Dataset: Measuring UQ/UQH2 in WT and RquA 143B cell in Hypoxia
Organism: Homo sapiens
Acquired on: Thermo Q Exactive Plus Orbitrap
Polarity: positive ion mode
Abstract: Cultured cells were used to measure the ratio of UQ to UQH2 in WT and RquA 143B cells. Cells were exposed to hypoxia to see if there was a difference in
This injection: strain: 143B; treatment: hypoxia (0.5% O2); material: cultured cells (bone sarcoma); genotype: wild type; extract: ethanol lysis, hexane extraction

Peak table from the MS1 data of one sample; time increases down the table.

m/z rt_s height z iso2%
768.047 56 4.6e4 - -
855.575 56 4.2e4 - -
801.060 56 4.1e4 - -
850.469 57 8.7e4 - -
850.677 57 7.6e4 - -
802.068 57 4.6e4 - -
866.661 57 4.5e4 - -
862.493 57 5.0e4 - -
906.588 57 4.2e4 - -
760.813 57 7.1e4 - -
805.566 57 5.5e4 - -
775.035 57 4.4e4 - -
720.854 57 3.4e4 - -
839.652 57 8.9e4 - -
636.497 57 7.0e4 - -
714.541 57 6.6e4 - -
862.507 57 4.7e4 1 -
784.043 57 3.7e4 - -
604.410 57 3.5e4 - -
625.393 57 1.4e5 1 -
761.821 57 3.7e4 - -
796.062 57 3.6e4 - -
603.413 57 1.2e5 - -
825.668 57 9.9e4 - -
782.059 57 4.3e4 - -
858.601 57 3.8e4 - -
641.366 58 1.0e5 1 -
678.430 58 8.7e4 - -
862.632 58 7.4e4 - -
856.590 58 6.1e4 - -
872.543 58 4.3e4 - -
842.706 58 1.0e5 - -
765.583 58 5.5e4 - -
755.559 58 5.2e4 - -
767.054 58 4.2e4 - -
678.510 58 1.4e5 - -
876.541 58 4.5e4 - -
734.354 58 4.3e4 - -
805.556 58 4.0e4 - -
847.521 58 3.6e4 - -
737.579 58 1.6e5 - -
728.549 58 7.0e4 - -
860.638 58 5.3e4 - -
765.571 58 4.9e4 - -
798.055 58 3.5e4 - -
830.559 58 5.9e4 - -
683.418 58 3.4e4 - -
634.413 58 1.4e5 1 -
774.064 58 3.9e4 - -
843.674 58 3.7e4 - -
852.491 58 4.6e4 1 -
680.485 59 8.8e4 1 -
760.812 59 7.4e4 1 -
777.539 59 7.9e4 - -
888.547 59 6.9e4 - -
858.594 59 3.5e4 - -
856.580 59 4.6e4 - -
734.842 59 4.0e4 - -
688.522 60 6.0e4 - -
804.577 60 4.9e4 - -
886.522 60 3.7e4 - -
862.658 60 7.2e4 - -
777.651 60 5.5e4 - -
691.545 60 4.6e4 - -
866.668 60 4.4e4 - -
876.542 60 4.1e4 - -
864.650 60 4.0e4 - -
828.663 60 5.2e4 - -
856.578 60 4.2e4 - -
639.398 60 3.9e4 2 -
902.536 60 3.4e4 - -
765.574 60 5.8e4 - -
629.543 60 5.8e4 - -
846.507 60 5.8e4 - -
860.638 61 5.1e4 - -
845.534 61 3.8e4 - -
789.057 61 3.6e4 - -
644.496 61 7.9e4 - -
741.558 61 4.9e4 - -
856.581 61 4.5e4 - -
604.535 61 4.5e4 - -
910.532 61 4.4e4 - -
617.388 62 4.5e4 2 -
862.634 62 5.0e4 - -
805.561 62 4.5e4 - -
830.576 62 5.0e4 - -
845.523 62 3.4e4 - -
631.621 62 4.1e4 - -
631.630 62 5.0e4 - -
734.844 62 3.7e4 - -
906.588 62 3.5e4 - -
679.501 63 9.7e4 - -
741.553 63 4.3e4 - -
734.354 63 4.1e4 - -
600.467 63 8.4e4 - -
777.654 63 5.3e4 - -
866.679 63 4.8e4 - -
789.059 63 3.6e4 - -
794.063 63 3.5e4 - -
845.543 63 3.4e4 - -
